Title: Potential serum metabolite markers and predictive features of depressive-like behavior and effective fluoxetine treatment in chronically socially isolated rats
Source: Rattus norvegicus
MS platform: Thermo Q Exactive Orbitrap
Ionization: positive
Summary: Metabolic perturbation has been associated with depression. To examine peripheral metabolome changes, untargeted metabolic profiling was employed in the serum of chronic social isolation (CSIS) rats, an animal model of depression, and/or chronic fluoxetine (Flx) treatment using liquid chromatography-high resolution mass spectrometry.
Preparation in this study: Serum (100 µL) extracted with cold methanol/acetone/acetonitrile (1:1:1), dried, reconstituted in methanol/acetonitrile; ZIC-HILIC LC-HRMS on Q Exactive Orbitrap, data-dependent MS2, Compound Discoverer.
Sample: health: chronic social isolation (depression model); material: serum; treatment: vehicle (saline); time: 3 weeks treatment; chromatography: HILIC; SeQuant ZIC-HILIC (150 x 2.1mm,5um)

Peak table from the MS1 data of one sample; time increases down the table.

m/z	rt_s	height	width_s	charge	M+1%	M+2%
195.993	1432	2.5e4	267	-	-	-
270.977	1432	2.1e4	76	-	-	-
187.126	1432	1.8e4	353	-	-	-
126.128	1432	1.8e4	73	-	-	-
83.069	1435	5.3e4	20	-	-	-
116.080	1435	2.6e4	412	-	-	-
123.091	1435	2.4e4	50	-	-	-
132.987	1435	2.1e4	192	-	-	-
75.055	1438	2.5e4	608	-	-	-
100.079	1448	2.5e4	49	-	-	-
192.976	1451	1.2e5	33	1	11	72
204.995	1451	7.2e4	30	-	-	-
83.054	1451	4.7e4	20	-	-	-
83.040	1451	2.9e4	36	-	-	-
208.990	1451	2.2e4	26	-	-	-
101.061	1451	1.9e4	26	-	-	-
64.016	1455	9.2e5	119	-	-	-
105.042	1455	8.5e5	33	-	-	-
84.057	1455	4.1e5	30	-	-	-
60.056	1455	2.8e5	33	-	-	-
190.979	1455	2.3e5	30	-	-	-
100.112	1455	9.8e4	651	-	-	-
83.068	1455	7.6e4	13	-	-	-
206.991	1455	3.4e4	36	-	-	-
394.300	1455	2.6e4	205	-	-	-
82.065	1455	1.8e4	102	-	-	-
123.055	1458	7.0e5	43	-	-	-
141.113	1458	2.4e5	16	-	-	-
140.107	1458	2.4e4	459	-	-	-
83.073	1458	2.0e4	26	-	-	-
155.993	1458	1.9e4	86	-	-	-
132.102	1461	5.3e5	16	-	-	-
114.091	1461	2.8e5	30	-	-	-
83.081	1461	3.6e4	46	-	-	-
150.091	1461	2.0e4	122	-	-	-
114.066	1468	3.7e5	56	-	-	-
96.044	1468	1.7e5	172	-	-	-
100.079	1468	2.8e4	53	-	-	-
216.922	1468	2.4e4	69	-	-	-
83.069	1474	5.9e4	56	-	-	-
60.056	1478	2.4e5	33	-	-	-
112.039	1478	2.1e4	362	-	-	-
90.091	1484	6.0e5	46	-	-	-
123.055	1484	5.8e5	43	-	-	-
84.057	1484	4.5e5	26	-	-	-
226.164	1484	3.6e4	30	-	-	-
128.143	1484	2.4e4	218	-	-	-
100.072	1488	3.0e4	239	-	-	-
123.085	1494	1.7e6	36	-	-	-
181.988	1494	3.1e5	50	1	6	-
196.004	1494	1.2e5	43	-	-	-
137.998	1494	5.6e4	50	-	-	-
83.040	1494	4.5e4	53	-	-	-
223.014	1494	4.3e4	33	-	-	-
179.025	1494	1.8e4	63	-	-	-
83.052	1498	5.9e4	20	-	-	-
109.521	1498	2.8e4	20	-	-	-
195.020	1501	2.1e4	56	-	-	-
74.096	1504	1.4e6	16	-	-	-
153.993	1507	6.0e4	43	-	-	-
83.080	1507	3.4e4	43	-	-	-
105.042	1511	6.5e5	17	-	-	-
238.089	1511	3.7e4	23	-	-	-
133.063	1517	2.5e4	73	-	-	-
169.042	1517	1.9e4	43	-	-	-
208.133	1517	1.8e4	146	-	-	-
104.107	1521	1.7e6	40	-	-	-
83.058	1524	4.6e5	37	-	-	-
67.042	1524	1.6e5	30	-	-	-
105.042	1527	7.9e5	23	-	-	-
96.057	1527	2.7e4	37	-	-	-
60.045	1531	2.3e5	36	-	-	-
118.086	1534	9.1e5	30	-	-	-
84.057	1534	4.8e5	50	-	-	-
90.055	1534	3.4e5	50	-	-	-
114.066	1534	3.2e5	30	-	-	-
97.063	1534	1.8e4	229	-	-	-
130.159	1537	6.7e5	218	-	-	-
90.091	1537	6.2e5	90	-	-	-
123.055	1537	5.1e5	23	-	-	-
74.060	1537	3.7e5	139	-	-	-
60.056	1537	2.8e5	30	-	-	-
72.081	1537	1.8e5	136	-	-	-
83.080	1537	4.9e4	13	-	-	-
238.082	1537	2.0e4	146	-	-	-
88.039	1541	3.3e5	23	-	-	-
123.055	1551	5.0e5	13	-	-	-
141.113	1551	2.6e5	36	-	-	-
118.086	1561	9.2e5	13	-	-	-
64.016	1561	8.1e5	56	-	-	-
105.042	1561	8.1e5	10	-	-	-
69.045	1561	8.7e4	103	-	-	-
83.052	1564	7.6e4	20	-	-	-
82.053	1564	3.6e4	109	-	-	-
105.042	1567	7.2e5	40	-	-	-
84.061	1574	2.1e4	13	-	-	-
83.081	1577	4.5e4	43	-	-	-
96.057	1577	2.5e4	33	-	-	-
230.247	1577	1.8e4	190	-	-	-
84.081	1580	6.1e5	60	-	-	-
84.057	1580	5.0e5	46	-	-	-
80.037	1580	2.5e4	43	-	-	-
83.080	1584	3.7e4	27	-	-	-
238.111	1590	3.6e4	70	-	-	-
64.016	1597	7.0e5	10	-	-	-
132.102	1597	5.7e5	27	-	-	-
88.039	1597	3.4e5	57	-	-	-
84.057	1601	5.1e5	27	-	-	-
118.086	1604	9.4e5	40	-	-	-
130.159	1604	3.8e5	27	-	-	-
108.068	1604	3.0e5	27	-	-	-
100.079	1604	2.4e4	43	-	-	-
83.040	1607	5.8e4	70	-	-	-
165.925	1607	2.4e4	239	-	-	-
84.057	1614	5.3e5	10	-	-	-
282.278	1614	1.8e4	37	-	-	-
60.045	1617	3.6e5	23	-	-	-
81.042	1617	6.5e4	93	-	-	-
64.016	1620	6.6e5	17	-	-	-
95.056	1620	2.1e4	194	-	-	-
83.069	1624	1.1e5	40	-	-	-
83.052	1624	8.6e4	27	-	-	-
96.057	1624	3.6e4	37	-	-	-
132.102	1630	5.5e5	27	-	-	-
81.048	1630	2.5e4	64	-	-	-
133.063	1637	3.2e4	47	-	-	-
82.053	1644	4.8e4	130	-	-	-
192.944	1644	2.1e4	114	-	-	-
300.201	1644	2.0e4	141	-	-	-
66.034	1647	1.3e5	133	-	-	-
118.086	1651	9.8e5	47	-	-	-
64.016	1651	5.8e5	17	-	-	-
60.045	1651	5.3e5	33	-	-	-
88.039	1651	4.5e5	50	-	-	-
90.055	1651	4.2e5	40	-	-	-
130.086	1651	3.6e5	83	-	-	-
67.042	1651	2.2e5	143	-	-	-
328.320	1654	6.9e4	237	-	-	-
100.079	1654	2.8e4	33	-	-	-
61.040	1657	9.4e5	23	-	-	-
232.988	1657	2.7e4	27	-	-	-
83.069	1664	9.9e4	27	-	-	-
74.060	1667	1.3e5	13	-	-	-
123.085	1670	7.4e5	17	-	-	-
222.114	1670	6.0e4	184	-	-	-
133.063	1670	4.0e4	114	-	-	-
191.962	1670	2.6e4	98	-	-	-
66.034	1674	1.1e5	17	-	-	-
83.050	1674	6.2e4	33	-	-	-
240.106	1674	3.1e4	64	-	-	-
60.045	1677	8.1e5	27	-	-	-
118.086	1681	1.1e6	30	-	-	-
88.039	1681	4.9e5	40	1	5	-
82.048	1681	3.3e5	40	-	-	-
72.081	1681	1.9e5	124	-	-	-
376.320	1681	2.0e4	87	-	-	-
68.050	1684	2.5e4	266	-	-	-
223.106	1684	2.4e4	111	-	-	-
82.065	1687	1.8e4	40	-	-	-
97.063	1687	1.8e4	37	-	-	-
116.070	1691	5.5e5	103	-	-	-
83.068	1691	1.3e5	50	-	-	-
74.060	1691	1.3e5	30	-	-	-
810.596	1691	2.8e4	108	-	-	-
229.199	1691	1.8e4	60	-	-	-
118.086	1694	1.1e6	17	-	-	-
84.057	1694	7.2e5	14	-	-	-
84.081	1694	6.9e5	77	-	-	-
130.086	1694	4.6e5	47	-	-	-
108.068	1694	4.1e5	165	-	-	-
79.029	1694	3.6e5	361	1	7	-
366.336	1694	2.1e5	50	1	30	-
66.034	1694	1.2e5	157	-	-	-
83.080	1694	7.9e4	40	-	-	-
758.566	1694	4.5e4	88	-	-	-
96.057	1694	3.3e4	114	-	-	-
72.044	1694	2.9e4	71	-	-	-
144.985	1694	2.9e4	27	-	-	-
123.085	1697	6.4e5	74	1	10	-
88.039	1697	6.0e5	24	-	-	-
342.336	1697	4.4e5	122	1	24	-
370.367	1697	2.0e5	34	-	-	-
390.336	1697	1.4e5	44	-	-	-
368.351	1697	9.9e4	50	-	-	-
782.565	1697	2.7e4	87	-	-	-
146.117	1697	2.5e4	64	-	-	-
356.351	1701	4.1e4	128	-	-	-
241.001	1701	2.2e4	78	-	-	-
329.323	1701	1.9e4	34	-	-	-
86.096	1704	5.4e5	67	-	-	-
81.047	1704	5.2e4	50	-	-	-
111.020	1704	2.3e4	47	-	-	-
62.037	1704	2.0e4	88	-	-	-
94.065	1707	1.9e4	17	-	-	-
84.057	1711	7.6e5	27	-	-	-
84.081	1711	7.5e5	75	-	-	-
116.070	1711	6.1e5	34	-	-	-
74.060	1711	1.3e5	78	-	-	-
70.065	1711	6.3e4	78	-	-	-
106.052	1711	5.6e4	320	-	-	-
